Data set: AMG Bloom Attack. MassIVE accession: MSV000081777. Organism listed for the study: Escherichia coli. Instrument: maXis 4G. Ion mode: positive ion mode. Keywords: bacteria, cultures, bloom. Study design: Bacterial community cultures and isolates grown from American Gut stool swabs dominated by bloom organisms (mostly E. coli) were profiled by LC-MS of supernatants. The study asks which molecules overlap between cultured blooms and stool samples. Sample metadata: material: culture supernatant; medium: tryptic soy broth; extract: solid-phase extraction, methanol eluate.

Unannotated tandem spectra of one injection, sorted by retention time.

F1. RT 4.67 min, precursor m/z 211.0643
211.064 (int. 100)
86.063 (int. 13)
138.074 (int. 4)
135.988 (int. 3)
183.084 (int. 3)
153.010 (int. 3)
190.933 (int. 3)
120.032 (int. 2)
168.999 (int. 2)
186.972 (int. 2)
81.988 (int. 2)
179.038 (int. 2)
114.048 (int. 2)
153.106 (int. 2)

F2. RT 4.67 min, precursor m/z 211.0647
211.065 (int. 100)
86.063 (int. 26)
98.015 (int. 7)
114.050 (int. 7)
137.020 (int. 6)
194.048 (int. 5)
138.070 (int. 4)
168.011 (int. 4)
87.067 (int. 4)
153.999 (int. 3)
125.937 (int. 3)
165.079 (int. 3)
192.817 (int. 3)
193.044 (int. 3)

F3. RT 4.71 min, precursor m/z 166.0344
166.034 (int. 100)
124.040 (int. 56)
143.942 (int. 11)
121.989 (int. 9)
126.048 (int. 8)
161.094 (int. 8)
132.002 (int. 8)
164.100 (int. 8)
83.031 (int. 8)
149.994 (int. 8)
102.930 (int. 7)
137.031 (int. 7)
121.028 (int. 7)
125.032 (int. 7)

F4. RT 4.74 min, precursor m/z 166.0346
124.041 (int. 100)
166.037 (int. 43)
84.926 (int. 17)
139.071 (int. 12)
120.033 (int. 10)
143.932 (int. 8)
95.047 (int. 8)
132.967 (int. 7)
137.010 (int. 7)
148.032 (int. 7)
102.932 (int. 7)
126.029 (int. 6)
120.936 (int. 6)
84.013 (int. 5)

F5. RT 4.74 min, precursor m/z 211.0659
211.065 (int. 100)
154.014 (int. 14)
98.022 (int. 4)
114.049 (int. 4)
183.082 (int. 4)
127.038 (int. 4)
138.070 (int. 3)
187.951 (int. 3)
125.067 (int. 3)
189.028 (int. 3)
152.015 (int. 2)
153.004 (int. 2)
155.099 (int. 2)
110.988 (int. 1)

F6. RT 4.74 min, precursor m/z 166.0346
166.034 (int. 100)
124.038 (int. 64)
84.928 (int. 41)
120.036 (int. 18)
123.988 (int. 15)
84.013 (int. 14)
139.035 (int. 14)
141.976 (int. 14)
148.034 (int. 13)
83.032 (int. 13)
152.011 (int. 11)
125.946 (int. 9)
140.028 (int. 9)
133.960 (int. 9)

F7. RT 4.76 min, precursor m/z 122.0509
105.030 (int. 100)
122.050 (int. 31)
106.035 (int. 5)

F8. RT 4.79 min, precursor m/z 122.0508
105.031 (int. 100)
122.052 (int. 18)
106.035 (int. 6)
106.952 (int. 3)
111.006 (int. 2)
105.061 (int. 2)

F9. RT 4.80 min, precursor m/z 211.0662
211.066 (int. 100)
98.024 (int. 14)
183.082 (int. 10)
86.063 (int. 10)
138.076 (int. 5)
154.018 (int. 5)
114.051 (int. 4)
184.089 (int. 4)
152.018 (int. 3)
158.943 (int. 3)
182.949 (int. 3)
107.031 (int. 3)
135.044 (int. 3)
97.030 (int. 3)

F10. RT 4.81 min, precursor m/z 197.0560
197.055 (int. 100)
154.018 (int. 12)
98.023 (int. 10)
169.073 (int. 5)
181.038 (int. 4)
141.088 (int. 4)
178.063 (int. 4)
152.050 (int. 3)
95.026 (int. 3)
173.010 (int. 3)
163.034 (int. 2)
169.986 (int. 2)
152.010 (int. 2)
124.065 (int. 2)

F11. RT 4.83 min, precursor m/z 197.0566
197.056 (int. 100)
98.024 (int. 11)
154.018 (int. 6)
124.063 (int. 5)
169.064 (int. 3)
141.985 (int. 2)
125.068 (int. 2)
149.915 (int. 2)
175.948 (int. 2)
188.926 (int. 2)
147.066 (int. 2)
192.835 (int. 2)
100.039 (int. 2)
155.927 (int. 2)

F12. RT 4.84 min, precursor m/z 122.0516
105.031 (int. 100)
122.052 (int. 24)
106.033 (int. 5)
79.023 (int. 3)
103.015 (int. 3)
104.990 (int. 2)

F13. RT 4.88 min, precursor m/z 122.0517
105.031 (int. 100)
122.052 (int. 19)
106.038 (int. 5)
105.004 (int. 4)
103.015 (int. 3)
79.008 (int. 3)
79.024 (int. 3)
104.016 (int. 2)

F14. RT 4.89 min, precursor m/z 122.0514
105.031 (int. 100)
122.048 (int. 27)
106.035 (int. 7)
79.025 (int. 5)
103.016 (int. 5)
97.984 (int. 2)
107.979 (int. 2)

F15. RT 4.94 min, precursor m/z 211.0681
211.068 (int. 100)
86.066 (int. 16)
98.024 (int. 11)
138.071 (int. 5)
94.032 (int. 5)
114.051 (int. 5)
168.010 (int. 4)
183.083 (int. 4)
96.006 (int. 3)
84.923 (int. 3)
84.971 (int. 3)
117.915 (int. 3)
155.100 (int. 2)
136.884 (int. 2)

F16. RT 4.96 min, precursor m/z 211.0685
211.070 (int. 100)
86.065 (int. 13)
154.017 (int. 10)
183.082 (int. 8)
126.092 (int. 6)
86.048 (int. 5)
155.026 (int. 5)
155.099 (int. 5)
138.082 (int. 5)
153.011 (int. 3)
169.897 (int. 3)
184.090 (int. 3)
185.101 (int. 3)
120.037 (int. 3)

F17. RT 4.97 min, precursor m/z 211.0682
211.069 (int. 100)
86.065 (int. 34)
98.025 (int. 18)
183.083 (int. 14)
154.018 (int. 11)
155.022 (int. 7)
155.066 (int. 5)
137.050 (int. 4)
86.029 (int. 4)
97.067 (int. 4)
114.048 (int. 4)
102.916 (int. 4)
156.023 (int. 4)
150.015 (int. 3)

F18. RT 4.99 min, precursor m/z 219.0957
219.097 (int. 100)
206.030 (int. 15)
194.003 (int. 13)
98.067 (int. 10)
133.931 (int. 9)
203.072 (int. 9)
213.932 (int. 9)
122.004 (int. 9)
131.037 (int. 9)
135.871 (int. 9)
161.047 (int. 9)
197.923 (int. 6)
190.054 (int. 6)
143.032 (int. 6)

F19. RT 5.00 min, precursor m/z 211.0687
211.068 (int. 100)
86.065 (int. 27)
154.020 (int. 12)
114.048 (int. 9)
138.075 (int. 9)
183.088 (int. 7)
167.094 (int. 6)
150.013 (int. 5)
138.004 (int. 4)
155.096 (int. 4)
133.015 (int. 4)
141.048 (int. 4)
192.985 (int. 4)
155.021 (int. 3)

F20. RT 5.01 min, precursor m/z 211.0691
211.071 (int. 100)
86.066 (int. 16)
154.014 (int. 8)
183.083 (int. 6)
155.097 (int. 5)
151.979 (int. 4)
114.051 (int. 3)
128.000 (int. 3)
96.044 (int. 3)
90.944 (int. 3)
87.068 (int. 3)
138.079 (int. 2)
83.052 (int. 2)
127.041 (int. 2)

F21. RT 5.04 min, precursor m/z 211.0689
211.070 (int. 100)
86.067 (int. 22)
98.026 (int. 9)
183.077 (int. 7)
154.018 (int. 6)
84.929 (int. 5)
187.003 (int. 5)
110.021 (int. 3)
184.099 (int. 3)
99.029 (int. 3)
112.059 (int. 3)
166.080 (int. 3)
197.028 (int. 3)
122.994 (int. 3)

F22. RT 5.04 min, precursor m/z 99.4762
96.974 (int. 100)
86.973 (int. 29)
87.975 (int. 29)
95.975 (int. 17)
97.969 (int. 16)
96.994 (int. 14)
74.908 (int. 7)

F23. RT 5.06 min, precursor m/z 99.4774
96.974 (int. 100)
99.480 (int. 34)
95.477 (int. 13)
87.971 (int. 12)
85.488 (int. 11)
88.476 (int. 10)
95.973 (int. 7)

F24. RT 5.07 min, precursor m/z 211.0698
211.070 (int. 100)
86.066 (int. 20)
183.085 (int. 11)
139.082 (int. 7)
165.083 (int. 4)
93.926 (int. 3)
154.023 (int. 3)
168.000 (int. 3)
149.020 (int. 3)
137.002 (int. 3)
147.982 (int. 3)
165.943 (int. 3)
147.945 (int. 3)
153.884 (int. 3)

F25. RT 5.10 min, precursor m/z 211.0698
211.070 (int. 100)
86.068 (int. 15)
98.025 (int. 10)
154.023 (int. 7)
183.085 (int. 6)
122.055 (int. 5)
114.054 (int. 4)
165.944 (int. 4)
143.971 (int. 4)
87.071 (int. 3)
153.011 (int. 3)
185.098 (int. 3)
96.045 (int. 3)
111.991 (int. 3)

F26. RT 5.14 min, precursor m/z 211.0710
211.072 (int. 100)
86.067 (int. 12)
98.027 (int. 8)
98.011 (int. 7)
183.079 (int. 6)
177.935 (int. 5)
167.114 (int. 5)
84.929 (int. 5)
105.032 (int. 5)
97.957 (int. 4)
121.034 (int. 4)
87.064 (int. 4)
125.027 (int. 4)
87.054 (int. 4)

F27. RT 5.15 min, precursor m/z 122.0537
105.033 (int. 100)
122.051 (int. 11)
106.038 (int. 7)
103.019 (int. 5)
106.977 (int. 4)
105.003 (int. 3)
77.013 (int. 2)

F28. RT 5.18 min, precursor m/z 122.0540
105.033 (int. 100)
122.054 (int. 17)
106.036 (int. 5)

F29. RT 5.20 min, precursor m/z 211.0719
211.073 (int. 100)
86.065 (int. 35)
154.019 (int. 17)
98.028 (int. 12)
183.083 (int. 8)
114.052 (int. 6)
194.038 (int. 6)
209.059 (int. 5)
114.029 (int. 5)
138.078 (int. 5)
98.011 (int. 4)
127.035 (int. 3)
128.029 (int. 3)
151.003 (int. 3)

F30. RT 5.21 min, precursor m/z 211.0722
211.073 (int. 100)
86.065 (int. 32)
98.025 (int. 17)
154.020 (int. 16)
183.084 (int. 11)
114.054 (int. 9)
87.071 (int. 8)
138.078 (int. 7)
99.029 (int. 6)
185.022 (int. 6)
97.914 (int. 6)
122.043 (int. 5)
165.088 (int. 5)
170.046 (int. 5)

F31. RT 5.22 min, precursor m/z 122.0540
105.034 (int. 100)
122.053 (int. 16)
79.027 (int. 3)
106.032 (int. 2)

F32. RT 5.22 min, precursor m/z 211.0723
211.072 (int. 100)
86.066 (int. 20)
98.025 (int. 8)
99.028 (int. 5)
155.102 (int. 5)
114.054 (int. 5)
112.929 (int. 4)
183.086 (int. 4)
185.098 (int. 4)
188.071 (int. 4)
138.079 (int. 4)
209.059 (int. 3)
138.998 (int. 3)
148.063 (int. 3)

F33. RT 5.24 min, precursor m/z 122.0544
105.034 (int. 100)
122.053 (int. 19)
79.029 (int. 7)
95.978 (int. 4)
80.906 (int. 4)
97.972 (int. 4)
106.036 (int. 4)
112.930 (int. 3)
103.021 (int. 3)
109.998 (int. 3)

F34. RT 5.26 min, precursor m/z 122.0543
105.034 (int. 100)
122.054 (int. 14)
106.035 (int. 4)
79.026 (int. 4)
108.924 (int. 4)

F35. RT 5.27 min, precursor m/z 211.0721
211.071 (int. 100)
86.066 (int. 25)
154.020 (int. 19)
183.088 (int. 13)
155.088 (int. 8)
98.027 (int. 7)
138.083 (int. 6)
153.012 (int. 5)
193.031 (int. 5)
162.074 (int. 4)
97.955 (int. 3)
138.051 (int. 3)
194.008 (int. 3)
114.046 (int. 2)

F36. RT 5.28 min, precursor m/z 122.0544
105.034 (int. 100)
122.055 (int. 16)
79.028 (int. 10)
83.034 (int. 4)
106.038 (int. 4)
97.973 (int. 3)
97.916 (int. 2)
103.018 (int. 2)
107.040 (int. 2)
104.995 (int. 2)

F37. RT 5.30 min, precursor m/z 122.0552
105.033 (int. 100)
122.054 (int. 21)
106.036 (int. 12)
79.028 (int. 4)
106.983 (int. 2)

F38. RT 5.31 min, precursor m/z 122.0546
105.034 (int. 100)
122.054 (int. 30)
106.036 (int. 5)
99.995 (int. 4)
103.017 (int. 4)
106.115 (int. 3)
78.997 (int. 3)

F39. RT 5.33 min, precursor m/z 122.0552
105.034 (int. 100)
122.055 (int. 32)
97.971 (int. 3)
103.016 (int. 3)
106.039 (int. 3)
106.023 (int. 3)
104.991 (int. 2)
109.041 (int. 2)

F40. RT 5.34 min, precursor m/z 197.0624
197.061 (int. 100)
154.023 (int. 22)
98.028 (int. 13)
169.074 (int. 10)
115.920 (int. 8)
155.029 (int. 8)
174.944 (int. 7)
118.903 (int. 5)
99.027 (int. 5)
124.058 (int. 5)
139.037 (int. 5)
169.030 (int. 4)
171.040 (int. 4)
155.914 (int. 3)

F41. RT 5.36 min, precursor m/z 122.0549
105.034 (int. 100)
122.055 (int. 20)
106.038 (int. 7)
87.996 (int. 3)
88.980 (int. 2)
118.936 (int. 2)

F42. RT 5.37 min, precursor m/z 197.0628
197.062 (int. 100)
124.070 (int. 14)
169.076 (int. 6)
156.911 (int. 5)
190.900 (int. 4)
154.021 (int. 4)
153.015 (int. 4)
107.051 (int. 3)
185.007 (int. 3)
141.075 (int. 3)
194.018 (int. 3)
111.989 (int. 3)
141.095 (int. 3)
99.026 (int. 2)

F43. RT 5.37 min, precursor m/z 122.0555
105.034 (int. 100)
122.054 (int. 16)
106.037 (int. 11)
79.028 (int. 7)
105.006 (int. 4)
87.991 (int. 2)
103.017 (int. 2)
118.934 (int. 2)

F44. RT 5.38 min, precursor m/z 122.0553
105.035 (int. 100)
122.054 (int. 27)
106.034 (int. 5)
89.920 (int. 2)
98.904 (int. 2)

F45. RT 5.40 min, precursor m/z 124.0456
124.045 (int. 100)
83.032 (int. 12)
96.049 (int. 4)
99.987 (int. 4)
115.927 (int. 4)
106.035 (int. 4)
108.970 (int. 4)
104.023 (int. 2)
84.931 (int. 2)

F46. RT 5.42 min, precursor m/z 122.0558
105.035 (int. 100)
122.054 (int. 21)
106.038 (int. 8)
79.028 (int. 3)
91.935 (int. 2)

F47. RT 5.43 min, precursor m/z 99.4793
96.978 (int. 100)
87.972 (int. 49)
86.975 (int. 46)
96.997 (int. 41)
87.994 (int. 25)
97.978 (int. 17)
97.052 (int. 16)

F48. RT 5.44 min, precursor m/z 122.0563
105.035 (int. 100)
122.055 (int. 19)
103.020 (int. 10)
106.047 (int. 4)
81.001 (int. 4)
105.058 (int. 3)
95.010 (int. 3)
96.997 (int. 2)
106.016 (int. 2)

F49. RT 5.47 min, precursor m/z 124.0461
124.047 (int. 100)
106.040 (int. 21)
83.030 (int. 5)
106.016 (int. 4)
116.936 (int. 3)
95.030 (int. 3)
115.926 (int. 2)

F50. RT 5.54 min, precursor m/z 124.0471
124.048 (int. 100)
106.039 (int. 15)
83.033 (int. 8)
92.909 (int. 2)

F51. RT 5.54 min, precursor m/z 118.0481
118.048 (int. 100)
94.914 (int. 12)
76.909 (int. 7)
96.979 (int. 5)
91.027 (int. 4)
78.908 (int. 4)
75.912 (int. 3)
115.922 (int. 3)

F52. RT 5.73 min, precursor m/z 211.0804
211.081 (int. 100)
86.070 (int. 23)
98.030 (int. 10)
183.095 (int. 6)
168.032 (int. 3)
139.087 (int. 3)
154.024 (int. 3)
138.080 (int. 3)
140.103 (int. 3)
138.102 (int. 3)
119.021 (int. 2)
161.906 (int. 2)
153.020 (int. 2)
167.995 (int. 2)

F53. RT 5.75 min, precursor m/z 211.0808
211.081 (int. 100)
86.071 (int. 13)
98.028 (int. 8)
138.081 (int. 4)
114.058 (int. 3)
183.097 (int. 3)
127.001 (int. 3)
99.028 (int. 2)
167.997 (int. 2)
168.023 (int. 2)
150.016 (int. 2)
154.004 (int. 2)
133.034 (int. 2)
153.076 (int. 2)

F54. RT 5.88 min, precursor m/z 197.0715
197.071 (int. 100)
169.088 (int. 19)
154.028 (int. 12)
142.917 (int. 7)
82.041 (int. 5)
83.063 (int. 4)
124.076 (int. 4)
180.051 (int. 4)
102.915 (int. 4)
134.018 (int. 4)
98.028 (int. 3)
156.940 (int. 2)
161.044 (int. 2)

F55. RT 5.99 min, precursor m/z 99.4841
96.983 (int. 100)
87.980 (int. 68)
97.005 (int. 25)
97.982 (int. 23)
83.058 (int. 9)
92.923 (int. 7)

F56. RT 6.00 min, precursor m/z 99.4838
96.982 (int. 100)
87.978 (int. 10)
97.002 (int. 7)
88.977 (int. 6)

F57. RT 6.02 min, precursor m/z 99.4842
96.982 (int. 100)
87.981 (int. 32)
97.068 (int. 4)

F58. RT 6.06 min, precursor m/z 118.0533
118.053 (int. 100)
76.910 (int. 13)
112.928 (int. 5)
106.989 (int. 5)
94.914 (int. 3)
98.976 (int. 2)

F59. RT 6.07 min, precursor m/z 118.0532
118.053 (int. 100)
94.916 (int. 18)
75.906 (int. 8)
78.961 (int. 7)
76.913 (int. 6)
112.917 (int. 4)

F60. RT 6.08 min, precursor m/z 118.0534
118.052 (int. 100)
94.918 (int. 10)
76.910 (int. 5)
94.988 (int. 5)
96.989 (int. 4)
77.900 (int. 4)
112.926 (int. 3)

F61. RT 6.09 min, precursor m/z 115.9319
115.933 (int. 100)
92.923 (int. 25)
74.918 (int. 12)
75.928 (int. 10)
102.915 (int. 8)
110.929 (int. 6)
104.924 (int. 5)

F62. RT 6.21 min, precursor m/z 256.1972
256.198 (int. 100)
197.080 (int. 27)
251.845 (int. 21)
213.057 (int. 15)
156.070 (int. 13)
116.079 (int. 13)
189.954 (int. 11)
102.064 (int. 11)
85.062 (int. 11)
240.077 (int. 11)
88.055 (int. 9)
124.080 (int. 9)
132.035 (int. 9)
209.026 (int. 9)

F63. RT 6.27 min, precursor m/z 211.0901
211.090 (int. 100)
86.075 (int. 33)
87.075 (int. 7)
183.065 (int. 6)
154.034 (int. 4)
166.057 (int. 4)
127.044 (int. 3)
183.090 (int. 3)
125.073 (int. 3)
132.933 (int. 3)
98.033 (int. 3)
86.038 (int. 3)
194.044 (int. 3)
193.048 (int. 3)

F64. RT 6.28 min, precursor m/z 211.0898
211.092 (int. 100)
86.074 (int. 18)
183.103 (int. 13)
168.033 (int. 8)
166.080 (int. 5)
97.075 (int. 4)
155.104 (int. 4)
178.944 (int. 3)
154.032 (int. 3)
99.043 (int. 3)
114.062 (int. 3)
151.029 (int. 3)
156.036 (int. 3)
141.999 (int. 2)

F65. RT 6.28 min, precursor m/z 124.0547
124.055 (int. 100)
106.045 (int. 4)
83.039 (int. 3)
107.023 (int. 2)
102.924 (int. 2)
107.044 (int. 2)
116.942 (int. 2)
106.020 (int. 1)

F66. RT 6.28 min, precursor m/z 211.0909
211.089 (int. 100)
86.074 (int. 11)
98.035 (int. 7)
99.040 (int. 3)
154.035 (int. 3)
108.033 (int. 2)
138.094 (int. 2)
183.086 (int. 2)
184.097 (int. 2)
139.101 (int. 2)
168.032 (int. 2)
168.074 (int. 2)
96.011 (int. 2)
150.029 (int. 2)

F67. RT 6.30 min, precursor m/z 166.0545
124.054 (int. 100)
166.056 (int. 96)
107.034 (int. 18)
121.055 (int. 12)
84.937 (int. 10)
122.035 (int. 10)
84.061 (int. 9)
83.043 (int. 9)
148.075 (int. 8)
125.951 (int. 7)
143.971 (int. 7)
147.005 (int. 6)
161.964 (int. 5)
123.024 (int. 4)

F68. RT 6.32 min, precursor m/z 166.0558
166.055 (int. 100)
124.054 (int. 96)
125.047 (int. 16)
96.030 (int. 10)
102.943 (int. 8)
120.050 (int. 7)
143.937 (int. 7)
126.039 (int. 6)
148.983 (int. 6)
95.019 (int. 5)

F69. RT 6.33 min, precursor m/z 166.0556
124.055 (int. 100)
166.055 (int. 76)
125.045 (int. 12)
120.047 (int. 7)
84.946 (int. 7)
121.039 (int. 6)
138.956 (int. 6)
103.029 (int. 5)
126.096 (int. 5)
137.032 (int. 4)

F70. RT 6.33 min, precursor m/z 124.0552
124.055 (int. 100)
106.045 (int. 4)
83.037 (int. 4)
116.940 (int. 4)
107.034 (int. 3)
79.036 (int. 2)
84.024 (int. 1)

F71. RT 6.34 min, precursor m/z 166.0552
166.056 (int. 100)
124.057 (int. 94)
125.040 (int. 16)
133.941 (int. 9)
149.055 (int. 9)
84.937 (int. 6)
148.040 (int. 6)
84.034 (int. 6)
107.981 (int. 6)
107.019 (int. 4)

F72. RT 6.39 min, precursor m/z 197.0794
197.080 (int. 100)
169.093 (int. 18)
154.034 (int. 9)
93.013 (int. 9)
98.036 (int. 7)
97.963 (int. 6)
181.064 (int. 6)
141.104 (int. 6)
85.925 (int. 5)
119.917 (int. 5)
170.077 (int. 5)
174.925 (int. 5)
154.938 (int. 4)
194.924 (int. 4)

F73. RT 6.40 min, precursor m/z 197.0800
197.079 (int. 100)
169.092 (int. 13)
98.036 (int. 6)
141.105 (int. 5)
138.036 (int. 4)
131.911 (int. 4)
133.987 (int. 4)
173.932 (int. 3)
174.990 (int. 3)
154.903 (int. 3)
100.052 (int. 3)
110.032 (int. 3)
125.086 (int. 2)
84.023 (int. 2)

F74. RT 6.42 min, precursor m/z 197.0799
197.080 (int. 100)
169.093 (int. 17)
154.034 (int. 9)
143.033 (int. 9)
152.966 (int. 8)
154.063 (int. 6)
190.935 (int. 6)
113.042 (int. 6)
111.062 (int. 5)
174.930 (int. 5)

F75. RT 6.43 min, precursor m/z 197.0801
197.079 (int. 100)
98.036 (int. 15)
154.036 (int. 15)
136.057 (int. 11)
185.982 (int. 8)
100.046 (int. 7)
125.928 (int. 7)
152.071 (int. 7)
190.940 (int. 6)
153.100 (int. 6)
181.078 (int. 6)
155.884 (int. 5)
120.916 (int. 5)
169.090 (int. 5)

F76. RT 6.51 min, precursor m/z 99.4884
96.987 (int. 100)
97.985 (int. 92)
87.984 (int. 61)
78.981 (int. 25)

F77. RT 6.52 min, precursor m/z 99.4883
96.986 (int. 100)
78.981 (int. 13)
87.983 (int. 12)
97.985 (int. 11)
92.926 (int. 6)

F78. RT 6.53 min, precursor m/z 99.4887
96.986 (int. 100)
87.984 (int. 26)
97.984 (int. 17)
97.006 (int. 10)
87.865 (int. 5)

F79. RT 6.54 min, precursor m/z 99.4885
96.987 (int. 100)
88.978 (int. 7)
97.981 (int. 6)
87.979 (int. 5)
92.928 (int. 4)

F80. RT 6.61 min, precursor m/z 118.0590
118.059 (int. 100)
94.922 (int. 23)
76.915 (int. 15)
112.930 (int. 6)
95.926 (int. 3)

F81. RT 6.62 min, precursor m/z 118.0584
118.058 (int. 100)
76.913 (int. 24)
94.923 (int. 15)
115.920 (int. 7)
90.999 (int. 6)
106.987 (int. 6)
96.914 (int. 4)
101.140 (int. 3)

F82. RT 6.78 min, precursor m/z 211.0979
211.098 (int. 100)
86.077 (int. 12)
114.069 (int. 10)
154.045 (int. 9)
98.038 (int. 8)
169.080 (int. 5)
96.026 (int. 5)
84.942 (int. 4)
138.100 (int. 4)
151.076 (int. 4)
168.041 (int. 4)
194.075 (int. 3)
155.119 (int. 3)
150.071 (int. 3)

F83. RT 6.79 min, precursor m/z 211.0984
211.098 (int. 100)
86.077 (int. 14)
98.038 (int. 9)
154.038 (int. 8)
168.034 (int. 5)
137.069 (int. 4)
126.065 (int. 3)
127.044 (int. 3)
87.079 (int. 3)
88.995 (int. 3)

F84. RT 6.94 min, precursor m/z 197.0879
197.087 (int. 100)
154.043 (int. 19)
152.059 (int. 15)
115.954 (int. 13)
100.056 (int. 13)
169.082 (int. 12)
173.903 (int. 8)
105.047 (int. 7)
101.046 (int. 7)
141.088 (int. 7)
180.039 (int. 6)

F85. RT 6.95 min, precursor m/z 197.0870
197.088 (int. 100)
154.041 (int. 11)
169.097 (int. 11)
124.090 (int. 7)
109.074 (int. 6)
149.924 (int. 5)
97.043 (int. 4)
135.899 (int. 4)
173.074 (int. 4)
174.938 (int. 4)
102.920 (int. 4)

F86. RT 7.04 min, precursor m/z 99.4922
96.991 (int. 100)
87.986 (int. 63)
97.986 (int. 23)
79.975 (int. 22)
88.002 (int. 13)
88.968 (int. 12)
88.080 (int. 8)

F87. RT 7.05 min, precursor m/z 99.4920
96.991 (int. 100)
87.986 (int. 32)
92.927 (int. 7)
97.986 (int. 7)

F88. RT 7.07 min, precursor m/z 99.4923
96.990 (int. 100)
87.986 (int. 25)
97.987 (int. 9)

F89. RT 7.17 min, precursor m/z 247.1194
124.064 (int. 100)
206.099 (int. 20)
207.081 (int. 12)
162.866 (int. 11)
221.111 (int. 10)
80.932 (int. 10)
190.021 (int. 8)
148.059 (int. 8)
199.951 (int. 8)
223.819 (int. 8)
122.072 (int. 7)
235.849 (int. 7)
229.101 (int. 7)
247.120 (int. 7)

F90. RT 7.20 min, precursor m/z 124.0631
124.062 (int. 100)
106.052 (int. 3)
83.043 (int. 3)
104.040 (int. 1)
107.038 (int. 1)
84.025 (int. 1)
108.046 (int. 1)

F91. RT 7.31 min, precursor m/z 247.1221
124.065 (int. 100)
137.119 (int. 14)
148.058 (int. 12)
199.953 (int. 12)
245.082 (int. 12)
107.945 (int. 11)
166.086 (int. 11)
181.948 (int. 11)
157.068 (int. 10)
175.941 (int. 10)
76.920 (int. 9)
127.033 (int. 9)
198.872 (int. 9)
202.073 (int. 9)
